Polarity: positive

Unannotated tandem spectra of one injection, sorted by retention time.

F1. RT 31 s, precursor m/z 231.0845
m/z	I(rel)
95.0595	5
95.0862	5
99.0214	5
99.0482	4
109.0642	5
111.0566	5
115.0752	8
119.0492	5
120.0843	4
125.0594	5
132.0988	4
138.0588	4
145.0193	5
145.0484	4
153.0262	6
162.0391	4
170.0505	5
173.0785	5
179.9693	4
196.0888	5
198.9496	4
209.0420	5
212.0503	4
213.0427	4
215.0570	5
215.0910	10
229.1693	4
231.0844	100

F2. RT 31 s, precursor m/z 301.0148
m/z	I(rel)
125.0940	6
142.0583	7
147.0963	6
155.0800	6
157.0342	5
162.0272	5
165.0895	5
185.0795	26
186.0891	40
187.0910	10
202.0242	6
202.0494	5
203.0508	10
204.0238	7
219.0427	6
221.0594	100
222.0609	24
223.0575	32
227.0541	7
229.0725	5
245.0510	6
249.0530	7
254.1216	7
256.1023	11
282.1247	5
299.0840	8
299.1243	20
301.0148	17

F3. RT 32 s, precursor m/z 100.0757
m/z	I(rel)
83.0473	10
100.0749	100

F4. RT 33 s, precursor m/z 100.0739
m/z	I(rel)
83.0476	4
100.0752	100

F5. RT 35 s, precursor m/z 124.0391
m/z	I(rel)
84.9603	10
94.0278	6
96.0477	9
124.0387	100

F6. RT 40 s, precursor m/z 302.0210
m/z	I(rel)
108.0651	3
138.0658	5
139.0395	3
150.0554	4
151.0387	5
165.0665	6
167.0241	3
170.0729	4
185.0803	18
186.0905	53
187.0470	3
187.0804	3
196.0735	4
199.0911	3
200.0506	4
204.0295	19
206.0303	4
221.0602	100
222.0635	23
223.0560	38
225.0789	5
228.0663	3
231.1382	3
238.0400	4
273.0687	3
282.1740	3
283.0837	3
283.2332	4

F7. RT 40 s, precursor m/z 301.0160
m/z	I(rel)
108.0707	4
136.0228	4
151.1118	4
152.0825	4
156.0603	3
157.0852	3
158.0519	5
167.0730	9
170.0781	4
177.0548	4
179.0671	4
180.0660	5
184.0749	4
185.0835	20
186.0916	39
203.9889	4
204.0312	11
208.2142	7
209.0273	3
221.0578	100
222.0623	32
223.0570	32
224.0492	5
227.0984	4
245.0220	4
282.0750	4
299.1568	5
301.0199	17

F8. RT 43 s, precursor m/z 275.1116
m/z	I(rel)
85.0630	8
87.0458	7
121.0647	6
127.0421	11
127.1119	6
151.0595	11
177.9976	11
187.0413	8
188.0687	9
195.0149	7
197.0163	5
200.1447	9
212.0611	8
217.0818	7
219.0224	9
229.0686	10
234.0794	5
235.0635	5
239.1215	6
241.9928	6
253.0449	6
258.1346	5
259.0833	7
263.0810	5
273.1960	6
273.2525	7
275.1095	100

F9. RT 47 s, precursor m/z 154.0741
m/z	I(rel)
95.0493	9
105.0370	9
112.0145	10
112.0790	6
114.0459	17
118.0466	12
119.0173	7
126.0521	11
127.0758	8
127.0883	7
132.0225	8
133.0321	7
135.0455	8
136.0747	7
137.0574	5
137.0968	8
139.0154	8
140.0409	10
154.0748	100

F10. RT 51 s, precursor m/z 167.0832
m/z	I(rel)
84.0916	14
84.9607	48
107.0485	24
114.0415	47
118.0445	23
121.0142	17
121.0997	34
123.0404	16
125.0886	28
125.9849	15
127.0503	27
128.0266	19
137.0222	18
138.0891	14
139.0776	19
140.0588	19
143.9926	24
144.0344	18
145.0083	18
147.0348	15
149.0378	23
150.0282	18
153.0311	100
153.0663	39
155.0417	23
157.0703	18
158.0776	33
164.0560	22

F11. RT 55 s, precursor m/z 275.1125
m/z	I(rel)
97.0315	5
99.0504	8
100.0379	8
127.1511	6
143.1072	6
146.0651	10
170.1165	6
174.1008	6
176.0987	6
201.0521	7
202.1378	6
204.0025	7
215.0184	10
217.1027	5
229.0131	10
242.0410	6
245.0336	6
245.0912	6
275.1117	100

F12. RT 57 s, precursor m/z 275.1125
m/z	I(rel)
101.0524	7
119.0836	7
136.9235	5
141.0526	11
149.1057	6
153.0925	11
155.1115	8
156.0995	6
170.0127	8
198.0618	9
203.0519	8
204.0685	9
206.0663	9
213.0134	7
213.0678	7
217.0848	10
241.0435	10
259.1123	7
275.1091	100

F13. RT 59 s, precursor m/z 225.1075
m/z	I(rel)
79.0516	6
95.0435	11
118.0441	8
127.1126	8
130.0863	9
137.9366	10
139.0545	10
146.0595	5
151.0614	7
165.1264	7
182.0938	11
183.0641	8
185.0771	7
189.1224	6
192.0522	6
200.9696	8
208.0508	5
209.0936	7
209.1649	7
225.1099	100

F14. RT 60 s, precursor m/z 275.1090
m/z	I(rel)
84.9972	7
90.0562	7
113.0708	4
115.0829	5
140.0320	3
160.0385	6
182.0451	6
201.1189	6
202.1393	8
215.0934	4
217.1076	3
228.1366	5
244.1104	4
259.0847	6
260.0541	4
273.1057	5
275.1105	100

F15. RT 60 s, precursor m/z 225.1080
m/z	I(rel)
123.0799	81
126.0442	75
135.0831	100
137.0980	61
138.0953	64
140.0572	58
148.0620	67
153.0321	50
174.9983	56
184.9685	81
190.9511	83
203.0573	67
207.0934	58
214.0223	64
221.0645	44

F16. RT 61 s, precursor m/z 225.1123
m/z	I(rel)
79.0556	8
97.0666	7
108.0468	10
114.0980	7
125.0978	8
139.0500	12
140.0744	11
146.0656	12
147.0491	8
158.0442	10
163.0793	7
165.0174	8
167.0792	8
178.0872	9
179.0353	8
179.0771	7
188.0980	10
189.1283	9
194.0462	7
195.9654	8
197.0487	7
205.0637	12
206.0739	8
207.0959	12
208.0950	7
209.0854	10
210.0652	10
225.1103	100

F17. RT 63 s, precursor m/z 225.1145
m/z	I(rel)
81.0278	79
97.1061	54
109.0653	51
111.0497	54
119.1015	87
139.0447	100
145.0693	54
145.1214	54
147.0879	59
150.1032	51
151.0727	56
155.0202	59
164.0241	67
165.0465	69
169.0884	56
173.0946	59
175.0750	82
178.9939	67
179.1177	59
181.0507	64
184.9849	85
187.0819	74
188.0717	77
189.1266	62
192.1367	59
193.0844	77
207.1015	59
209.0608	82

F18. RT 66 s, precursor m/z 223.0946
m/z	I(rel)
82.0611	5
113.0530	5
121.0659	5
123.0292	6
130.9609	4
143.1057	7
145.0675	4
151.0338	6
153.0896	3
165.0498	9
182.0805	6
187.0974	6
187.9631	5
188.0310	6
193.0556	7
194.0234	4
194.0824	4
195.0169	5
196.0382	4
202.2009	6
204.0953	4
204.1391	4
207.0397	4
213.1147	6
221.0764	4
223.0960	100

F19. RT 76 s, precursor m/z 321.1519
m/z	I(rel)
91.0332	5
107.0653	11
121.0310	7
127.1513	6
145.0950	7
157.0095	7
163.0637	7
182.1136	8
183.0560	7
192.9798	5
199.0389	9
201.0317	5
207.0423	7
217.0160	5
220.1050	7
233.0331	4
233.0588	5
273.0191	5
280.1753	12
303.1478	13
315.0691	6
317.0878	6
319.1329	11
319.1899	5
321.1519	100

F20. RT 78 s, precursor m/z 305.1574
m/z	I(rel)
123.0467	11
130.0465	10
137.0595	19
138.0613	9
141.0980	11
149.0951	11
154.0557	8
159.0517	7
189.0569	5
191.0921	7
193.0041	7
197.0084	6
197.0668	8
200.1355	6
205.0638	12
207.0189	7
211.9931	7
215.0806	8
219.0899	6
227.0845	11
231.1373	5
260.0602	12
263.0625	11
289.0919	5
303.1465	26
305.1549	100

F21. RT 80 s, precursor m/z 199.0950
m/z	I(rel)
97.0685	6
101.0568	5
108.0346	4
111.1149	3
113.0624	3
123.0448	3
125.0060	3
126.0446	5
126.0907	6
129.0190	3
139.0724	10
141.1404	4
149.0640	6
155.1104	3
158.9605	3
163.0769	13
169.0146	3
170.0799	3
180.0646	3
181.0528	5
181.0876	16
181.1224	4
183.0958	8
185.0037	3
191.9399	3
199.0939	100

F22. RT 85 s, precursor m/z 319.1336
m/z	I(rel)
87.0424	4
99.0580	3
134.0263	2
138.0944	2
142.9059	2
145.0560	2
183.0993	2
185.0290	3
187.0416	2
188.0899	2
192.0332	2
197.0977	2
200.1172	2
206.0899	2
209.0758	3
236.0977	2
257.0884	2
261.0752	4
267.0627	2
267.2557	2
273.0730	2
274.3218	3
280.0391	2
291.0954	3
303.1408	18
317.1199	26
317.2135	3
319.1364	100

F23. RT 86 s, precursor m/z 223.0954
m/z	I(rel)
116.0316	1
137.0598	2
151.0758	2
156.0852	1
164.0755	2
166.0587	2
168.0711	2
169.0394	3
196.0984	2
204.0474	2
207.1124	2
223.0943	100

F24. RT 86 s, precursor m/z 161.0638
m/z	I(rel)
114.9650	5
116.0299	7
137.0469	8
138.0441	21
147.0487	5
148.0558	8
161.0656	100

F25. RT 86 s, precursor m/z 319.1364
m/z	I(rel)
131.0855	8
135.0353	6
145.0259	10
159.0996	6
165.0581	6
166.0277	8
183.0177	6
186.0333	7
195.0772	9
197.0143	9
199.0302	13
215.0451	5
216.0860	6
221.1072	14
223.0483	11
231.0676	11
236.1287	8
245.0770	7
246.9067	9
246.9928	8
261.0534	6
261.1229	11
283.2257	6
291.0656	6
301.0678	7
303.1451	35
317.1155	26
319.1358	100

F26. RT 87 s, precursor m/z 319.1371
m/z	I(rel)
89.0590	5
95.0832	6
145.1020	7
181.0494	6
203.0495	5
204.0058	8
220.0836	7
229.0907	7
233.0940	14
241.0552	8
243.0186	8
247.0887	6
255.0554	6
261.0687	7
261.1416	7
266.9672	5
302.1982	5
303.1441	6
304.1404	6
317.1273	29
319.1376	100

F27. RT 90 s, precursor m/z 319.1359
m/z	I(rel)
115.0592	9
127.0758	7
158.0552	5
168.1109	6
173.0508	6
184.0387	14
205.0528	5
216.9805	5
219.0285	6
219.0520	7
228.9323	9
238.1373	7
245.0454	6
261.0409	7
261.1124	5
265.1403	5
273.0443	8
287.1618	7
302.0035	7
303.1439	13
304.1253	5
317.1264	6
317.1884	5
319.1377	100

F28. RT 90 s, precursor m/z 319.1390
m/z	I(rel)
153.0679	9
157.0062	13
173.1282	7
185.0415	6
187.0939	6
198.0849	7
203.0626	6
221.0533	8
243.0800	7
246.9147	6
251.9967	7
261.1312	11
279.0923	11
287.0523	6
291.1089	6
292.0116	7
299.1900	7
301.0753	9
301.1154	9
303.1448	8
317.1240	6
317.2078	8
319.1377	100

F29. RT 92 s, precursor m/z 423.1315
m/z	I(rel)
123.0394	11
125.0193	6
133.0599	6
139.0391	46
147.0412	17
163.0344	7
165.0538	17
203.1022	7
205.0821	5
223.0485	6
223.0927	66
224.0915	11
225.1052	16
228.0639	5
235.0705	8
236.0418	5
237.1099	7
241.0006	5
257.0823	8
257.1491	5
265.1395	5
267.0721	8
291.0861	100
292.0880	17
300.2683	6
317.1092	8
318.1112	7
379.2062	5

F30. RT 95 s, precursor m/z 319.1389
m/z	I(rel)
104.0710	4
135.1083	3
137.0628	6
138.0289	3
143.0253	2
151.1047	4
154.0983	3
175.0728	3
181.0513	3
191.0604	4
192.9887	4
203.0966	2
209.0082	3
215.0155	2
235.0475	2
238.1402	3
247.0914	4
254.1035	3
256.0795	4
257.1138	4
261.0734	5
265.0943	2
281.0957	3
282.0950	3
300.1811	2
301.1122	3
303.1436	7
319.1370	100

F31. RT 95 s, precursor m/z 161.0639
m/z	I(rel)
80.0007	5
100.0209	4
114.0642	4
117.0373	5
119.0892	4
123.0106	6
126.0445	5
133.9927	4
134.9959	4
135.0540	6
136.9511	4
137.0094	3
138.0262	3
138.0640	4
139.0543	13
146.0398	4
150.0276	5
161.0639	100

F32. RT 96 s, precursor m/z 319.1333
m/z	I(rel)
86.0970	6
99.0401	6
113.0043	8
115.0409	5
128.9707	4
142.1207	5
151.0731	5
162.9686	4
177.0911	4
185.0773	4
199.0749	6
199.0976	4
209.0640	5
219.0190	5
219.1464	4
222.0815	7
240.0440	4
245.0926	4
249.8693	7
261.1297	7
262.1317	7
278.9871	4
303.1321	14
303.1650	4
305.1381	6
317.1248	10
317.1739	4
319.1355	100

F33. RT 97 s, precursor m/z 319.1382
m/z	I(rel)
86.9766	6
123.0458	9
131.1004	4
151.0306	6
167.0672	5
167.0899	5
181.0637	5
183.1023	9
195.1523	5
207.0273	4
218.9928	5
222.0986	7
229.9911	6
260.2737	4
261.0933	4
261.1300	9
261.8907	12
263.0887	4
264.0706	10
266.9750	4
277.0500	5
278.0901	6
297.9836	5
303.1362	21
304.1438	5
316.0798	4
317.2064	7
319.1343	100

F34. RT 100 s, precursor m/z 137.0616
m/z	I(rel)
108.0593	7
122.0356	7
133.9970	11
135.0388	5
137.0595	100

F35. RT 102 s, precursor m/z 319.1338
m/z	I(rel)
137.0558	4
149.0766	6
151.0898	4
154.9407	6
177.0637	3
182.0591	5
189.0535	7
189.1324	4
195.0658	3
213.0413	5
215.0226	6
222.0269	5
233.0571	4
233.0964	4
243.0803	3
245.1116	3
253.0148	3
259.1224	4
261.1271	3
267.0457	4
274.1118	3
303.1566	5
304.1447	4
316.0359	4
319.1357	100

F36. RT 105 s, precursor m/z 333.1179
m/z	I(rel)
117.0537	6
125.0483	4
137.0598	49
138.0670	9
140.9877	4
143.1056	5
145.0458	4
151.0521	5
152.9814	5
161.0623	10
167.0693	70
168.0668	8
181.0520	4
192.0741	5
192.1065	5
200.0325	7
203.0302	5
233.0878	7
238.9216	5
242.0834	4
248.0169	5
271.0070	7
275.1088	14
291.0096	5
291.1490	5
303.1254	6
315.1262	8
333.1179	100

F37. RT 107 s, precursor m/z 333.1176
m/z	I(rel)
122.0575	7
123.0489	5
137.0583	24
138.0641	6
140.0025	5
157.0456	5
167.0737	45
171.0716	7
177.0379	4
182.0763	11
183.0798	8
185.0995	7
197.1079	5
200.0616	5
206.0784	8
214.0867	6
217.0426	6
221.0680	6
243.0187	5
243.0587	6
251.0843	6
268.0735	8
268.2335	9
275.1122	24
279.0743	6
303.1386	10
331.1572	11
333.1178	100

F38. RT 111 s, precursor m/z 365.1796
m/z	I(rel)
123.0485	9
167.0728	18
168.0775	11
185.0789	4
195.0140	4
197.2281	5
198.0802	4
199.1021	5
201.0658	5
209.1138	5
217.0735	4
219.0655	9
226.0625	4
227.1137	5
241.9848	5
254.0734	5
265.0746	5
291.1026	5
301.0990	6
309.1297	4
324.1949	14
329.1902	5
346.1978	6
347.1693	34
348.1685	6
349.1746	5
363.1607	9
365.1789	100

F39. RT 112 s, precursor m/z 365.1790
m/z	I(rel)
87.0421	6
135.0582	4
138.0301	6
140.1104	4
147.0432	6
167.0712	11
168.0676	7
181.0844	5
183.0844	4
211.0587	5
225.1142	4
235.0225	5
243.1871	4
258.0875	6
260.0488	5
266.0966	5
267.0347	4
312.0837	4
314.1022	4
321.0842	4
321.1318	5
333.1309	7
345.0974	5
347.1658	86
349.1703	7
363.0934	5
363.1636	16
365.1794	100

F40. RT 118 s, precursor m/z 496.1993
m/z	I(rel)
115.0353	6
125.0577	6
133.0528	12
139.0402	7
153.0547	13
154.0635	7
170.0555	4
177.0087	5
178.0666	6
185.0793	100
186.0834	12
194.0596	7
197.0852	5
209.0835	21
227.0984	11
251.0822	7
251.1208	8
259.0804	6
263.0948	5
275.0602	4
281.1042	10
294.1023	4
299.1134	6
347.1280	7
432.1275	7
453.1367	5
456.3457	5
493.1845	7

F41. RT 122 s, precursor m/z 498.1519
m/z	I(rel)
85.0287	7
115.0365	3
125.0611	4
135.0528	4
143.0050	4
153.0538	19
185.0810	100
186.0880	14
194.0579	9
197.0783	6
207.0689	5
209.0821	8
211.0566	5
227.0888	14
241.1403	7
259.0761	5
263.0871	4
281.1009	12
283.1568	4
299.1093	8
311.1072	5
313.1526	4
317.1241	7
347.1300	6
351.1052	4
406.1118	4
453.1292	4
498.1484	45

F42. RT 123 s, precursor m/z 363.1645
m/z	I(rel)
86.0504	3
89.0614	1
143.1082	2
153.0895	3
167.0664	8
169.0408	2
171.0977	1
171.1089	2
179.0348	2
190.0567	1
207.0581	2
217.1000	1
224.0995	2
231.0983	2
261.0730	3
271.0464	2
272.0687	2
275.0748	2
281.1041	2
301.0280	2
305.1593	13
306.1598	3
313.1039	2
316.1264	2
330.1128	2
345.0500	2
347.1715	3
363.1635	100

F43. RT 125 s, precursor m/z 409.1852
m/z	I(rel)
142.9715	3
144.9808	3
152.0584	4
155.0692	3
163.0252	5
176.0656	4
203.0486	5
217.0715	5
225.0817	3
229.0932	4
243.0514	4
251.0837	6
261.0654	5
265.0495	4
277.0938	5
278.1553	3
288.0584	3
295.1084	6
304.0841	3
317.0862	3
321.1243	5
365.1484	13
366.1516	6
368.2321	4
391.1922	8
393.1705	3
407.1857	4
409.1852	100

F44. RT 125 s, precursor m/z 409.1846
m/z	I(rel)
97.0673	2
109.0250	2
149.0332	2
153.0930	3
156.0947	4
156.9841	2
163.0287	2
170.0587	2
175.1100	2
183.0635	2
189.0404	2
210.0822	2
213.0724	4
223.0952	2
224.9715	2
243.0861	2
247.0963	2
251.0832	4
260.1520	2
265.0957	2
347.1521	4
365.1495	19
368.2339	4
371.1378	2
385.0721	2
391.1971	11
407.1921	13
409.1857	100

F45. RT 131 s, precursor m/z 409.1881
m/z	I(rel)
85.0275	2
89.0592	2
123.0462	1
135.0540	1
145.1029	1
155.0653	3
157.0747	2
161.0629	3
186.0650	1
209.0773	3
221.0760	1
221.1306	2
223.0879	4
253.1038	1
254.9927	2
263.1370	2
279.1302	2
292.9358	1
299.8365	2
313.0578	2
323.1096	2
337.0919	1
361.1823	1
391.1917	14
392.2079	3
407.1910	15
407.2416	2
409.1855	100

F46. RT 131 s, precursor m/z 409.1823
m/z	I(rel)
99.1169	2
104.1006	2
139.0564	2
145.0412	2
163.1144	2
169.0502	2
181.1103	2
184.0734	3
195.0949	2
209.0787	2
211.0949	3
219.0750	2
232.0672	2
244.0807	2
253.0796	3
255.1121	2
325.6594	2
331.0385	2
337.0230	2
344.9996	2
354.0244	2
367.1794	3
391.1933	12
392.1987	3
407.1275	2
407.1897	27
407.6671	2
409.1869	100

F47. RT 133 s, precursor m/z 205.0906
m/z	I(rel)
81.0680	2
85.0669	2
95.0839	4
123.0980	2
126.0436	4
133.0989	3
139.0500	6
147.0494	3
147.1157	3
148.0592	3
149.0931	3
153.0832	2
161.0632	20
162.0684	3
163.0224	2
169.0846	2
173.9886	2
183.0555	2
183.0789	20
184.0803	4
189.0387	2
197.0824	3
205.0893	100

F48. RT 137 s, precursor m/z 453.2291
m/z	I(rel)
79.0552	2
165.0539	2
167.0682	3
181.0506	2
189.0475	2
225.0853	2
233.0805	2
237.1157	2
250.0699	2
251.0880	3
259.0918	3
261.0992	3
265.1076	2
269.1044	2
283.0843	3
285.0463	4
291.1143	3
329.0682	3
347.1423	3
371.1680	3
401.1486	2
409.1730	6
412.2540	5
435.2208	42
436.2277	6
451.2141	3
451.7219	2
453.2299	100

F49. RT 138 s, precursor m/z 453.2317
m/z	I(rel)
127.0763	3
162.0331	3
167.0760	2
170.0996	2
178.1115	2
184.1005	2
185.0894	2
215.1433	4
225.0836	2
225.1064	3
248.0899	2
249.1003	2
251.1244	4
253.1497	2
267.0923	2
267.1636	3
267.1995	3
268.1783	2
269.1299	2
295.1169	3
370.1417	3
399.1045	2
402.2228	2
435.2219	33
436.2338	4
438.2206	3
451.2162	22
453.2308	100

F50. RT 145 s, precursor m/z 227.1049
m/z	I(rel)
93.0711	6
95.0804	4
96.0930	5
97.0635	4
98.9703	4
100.0476	4
107.0864	4
110.0644	4
112.0449	5
139.0541	4
151.1140	12
161.0650	13
163.0263	5
163.1126	4
175.0271	4
181.9443	4
183.0776	18
191.1357	4
196.0881	7
201.1138	5
204.9715	4
205.0959	12
207.0538	15
209.0462	4
209.1550	7
210.9887	5
212.1606	4
227.1036	100

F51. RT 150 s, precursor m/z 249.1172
m/z	I(rel)
111.0835	2
114.0681	2
122.0608	2
131.0976	2
139.0529	4
145.0627	2
159.0806	2
160.0574	2
161.0638	5
163.0181	2
163.1336	2
171.0480	3
171.1201	2
174.0728	2
183.0764	4
189.0036	2
189.0427	4
189.0917	2
196.0852	3
203.0926	2
205.0925	13
207.0522	6
215.0530	2
218.1014	3
227.1044	22
231.9772	2
233.0786	5
249.1159	100
